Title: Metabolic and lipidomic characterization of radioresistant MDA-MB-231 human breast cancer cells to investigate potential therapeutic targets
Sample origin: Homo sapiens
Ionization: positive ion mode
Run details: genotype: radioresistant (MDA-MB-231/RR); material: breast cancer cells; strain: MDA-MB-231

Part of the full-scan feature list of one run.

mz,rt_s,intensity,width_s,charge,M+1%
1041.8,52,1.7e4,1,-,-
598.6,52,1.7e4,2,-,-
535.1,52,1.7e4,1,-,-
703.5,52,2.7e4,9,-,-
1035.9,52,2.6e4,6,-,-
615.1,52,2.2e4,15,-,-
719.4,52,2.1e4,1,-,-
734.8,52,2.0e4,1,-,-
596.7,52,1.8e4,2,-,-
576.3,52,2.5e4,4,-,-
810.5,52,2.5e4,7,-,-
810.5,52,2.4e4,10,-,-
748.3,52,2.3e4,7,-,-
522.4,52,2.1e4,7,-,-
686.5,52,2.0e4,7,-,-
795.5,52,1.9e4,11,-,-
842.5,52,1.9e4,8,-,-
812.8,52,1.8e4,2,-,-
836.6,52,1.8e4,4,-,-
707.7,52,1.7e4,4,-,-
1020.0,52,1.6e4,2,1,77
597.0,52,1.6e4,4,-,-
594.9,52,3.2e4,2,-,-
1170.3,52,2.2e4,2,-,-
624.2,52,2.1e4,1,-,-
522.3,52,1.9e4,5,-,-
752.4,52,1.9e4,4,-,-
624.3,52,1.7e4,5,-,-
670.3,52,1.7e4,6,-,-
691.4,52,1.7e4,2,-,-
1040.5,52,2.0e4,4,-,-
613.3,52,1.9e4,2,-,-
984.9,52,1.9e4,2,-,-
782.5,52,3.2e4,4,-,-
508.6,52,2.9e4,3,-,-
828.6,52,2.3e4,1,-,-
608.0,52,2.2e4,7,-,-
811.2,52,1.7e4,3,-,-
606.7,52,1.7e4,5,-,-
849.4,52,1.6e4,2,-,-
734.5,53,3.2e4,11,1,64
596.7,53,2.0e4,3,-,-
825.3,53,1.9e4,8,-,-
778.2,53,1.8e4,7,-,-
1025.1,53,1.7e4,2,-,-
799.8,53,3.4e4,7,-,-
1072.5,53,1.8e4,7,-,-
799.2,53,2.9e4,8,-,-
580.1,53,2.3e4,4,1,55
625.9,53,2.1e4,4,-,-
1043.8,53,2.0e4,2,-,-
616.8,53,1.7e4,7,-,-
733.6,53,3.5e4,10,-,-
746.5,53,2.7e4,3,-,-
782.8,53,2.3e4,1,-,-
790.6,53,2.3e4,3,-,-
718.5,53,2.2e4,7,-,-
799.5,53,2.1e4,1,-,-
596.2,53,2.0e4,6,-,-
627.9,53,1.7e4,2,-,-
685.1,53,2.4e4,7,-,-
780.5,53,2.1e4,5,-,-
777.6,53,1.7e4,3,-,-
639.3,53,1.6e4,3,-,-
1026.0,53,1.6e4,1,1,74
610.2,53,2.9e4,2,-,-
814.8,53,2.5e4,3,-,-
832.0,53,2.5e4,10,-,-
797.6,53,2.4e4,3,-,-
783.5,53,2.2e4,6,-,-
592.9,53,2.8e4,6,-,-
1037.4,53,2.2e4,5,-,-
841.0,53,2.0e4,4,-,-
523.1,53,1.9e4,4,-,-
719.5,53,1.9e4,1,-,-
638.8,53,1.8e4,3,-,-
830.0,53,1.7e4,6,-,-
1053.6,53,1.7e4,3,-,-
828.1,53,1.6e4,3,-,-
808.4,53,3.3e4,1,-,-
595.7,53,2.4e4,1,-,-
586.2,53,2.1e4,12,-,-
1155.8,53,2.0e4,3,-,-
1040.1,53,2.0e4,9,-,-
628.4,53,2.0e4,4,1,62
640.6,53,1.6e4,6,-,-
832.2,54,2.8e4,1,-,-
584.8,54,2.5e4,3,-,-
562.8,54,2.5e4,1,-,-
814.7,54,2.4e4,6,-,-
775.5,54,2.3e4,5,-,-
613.0,54,2.2e4,8,-,-
730.3,54,2.2e4,1,-,-
687.6,54,2.1e4,6,-,-
641.3,54,2.0e4,13,-,-
793.3,54,1.8e4,3,-,-
523.3,54,1.7e4,1,-,-
1015.7,54,1.6e4,3,-,-
832.7,54,2.6e4,9,-,-
831.0,54,2.5e4,6,-,-
687.0,54,2.4e4,3,-,-
808.6,54,2.4e4,5,-,-
834.6,54,2.2e4,2,-,-
631.0,54,2.1e4,9,-,-
986.6,54,2.1e4,9,-,-
790.9,54,2.0e4,12,1,63
642.1,54,1.9e4,8,-,-
792.2,54,1.9e4,6,-,-
921.2,54,1.9e4,3,-,-
616.2,54,1.8e4,5,-,-
823.1,54,2.5e4,7,-,-
704.3,54,2.5e4,12,-,-
821.3,54,2.3e4,1,-,-
777.1,54,1.8e4,2,-,-
921.6,54,1.7e4,2,-,-
625.8,54,1.7e4,4,-,-
584.3,54,1.7e4,4,-,-
612.4,54,1.7e4,1,-,-
608.6,54,3.2e4,5,-,-
1036.8,54,2.8e4,10,1,67
810.6,54,2.5e4,8,-,-
1168.3,54,2.2e4,10,-,-
735.6,54,1.9e4,5,-,-
837.8,54,1.7e4,1,-,-
835.2,54,3.0e4,2,1,48
577.7,54,2.3e4,8,-,-
826.0,54,2.1e4,7,-,-
825.0,54,2.0e4,6,-,-
797.3,54,1.9e4,2,-,-
893.5,54,1.8e4,1,-,-
704.0,54,1.8e4,2,-,-
829.7,54,1.8e4,2,-,-
1056.0,54,1.8e4,3,-,-
1170.5,54,1.6e4,2,-,-
759.1,54,2.7e4,2,-,-
775.2,54,2.5e4,5,-,-
832.9,54,2.3e4,8,-,-
757.7,54,2.0e4,1,-,-
756.6,54,1.6e4,3,-,-
985.4,54,3.1e4,3,-,-
627.1,54,2.4e4,1,-,-
591.3,54,2.0e4,8,-,-
744.6,54,1.9e4,7,-,-
746.2,54,3.2e4,1,-,-
593.1,54,2.8e4,5,-,-
609.1,54,2.6e4,1,-,-
598.6,54,2.5e4,5,-,-
783.9,54,2.5e4,7,-,-
719.4,54,2.1e4,6,-,-
733.3,54,2.1e4,1,-,-
1034.2,54,1.9e4,6,-,-
730.6,54,1.8e4,9,-,-
640.3,54,1.8e4,6,-,-
764.3,54,1.8e4,2,-,-
927.5,54,1.8e4,1,-,-
504.6,54,1.7e4,3,-,-
596.0,55,2.7e4,4,-,-
537.2,55,2.1e4,3,-,-
809.0,55,2.1e4,5,1,72
906.6,55,2.1e4,1,-,-
1040.6,55,2.0e4,6,1,81
822.3,55,2.0e4,4,-,-
777.1,55,1.9e4,5,-,-
578.2,55,3.2e4,5,-,-
1008.3,55,2.4e4,1,-,-
625.2,55,2.3e4,11,-,-
718.6,55,2.3e4,1,-,-
809.1,55,2.2e4,6,1,67
522.8,55,2.1e4,8,-,-
772.6,55,1.9e4,5,-,-
705.6,55,1.6e4,4,-,-
895.7,55,3.3e4,8,1,70
896.6,55,3.3e4,9,1,42
672.3,55,2.1e4,1,-,-
580.7,55,2.0e4,1,-,-
702.4,55,1.9e4,4,-,-
757.8,55,1.8e4,2,-,-
639.6,55,1.8e4,2,-,-
598.9,55,1.7e4,4,-,-
734.6,55,3.5e4,1,-,-
831.5,55,1.9e4,4,-,-
1015.5,55,1.9e4,10,-,-
805.7,55,1.7e4,2,-,-
800.0,55,3.3e4,7,-,-
768.5,55,3.1e4,5,-,-
609.5,55,2.9e4,5,-,-
532.4,55,2.5e4,1,-,-
815.4,55,2.4e4,7,-,-
718.4,55,2.0e4,5,-,-
813.7,55,2.0e4,5,-,-
1027.7,55,1.9e4,2,-,-
986.1,55,1.8e4,3,-,-
825.7,55,1.7e4,1,-,-
817.0,55,3.5e4,8,-,-
790.2,55,3.3e4,1,-,-
703.5,55,3.0e4,3,1,66
799.5,55,2.6e4,3,-,-
833.9,55,2.6e4,7,-,-
704.6,55,2.5e4,6,-,-
759.7,55,2.3e4,1,-,-
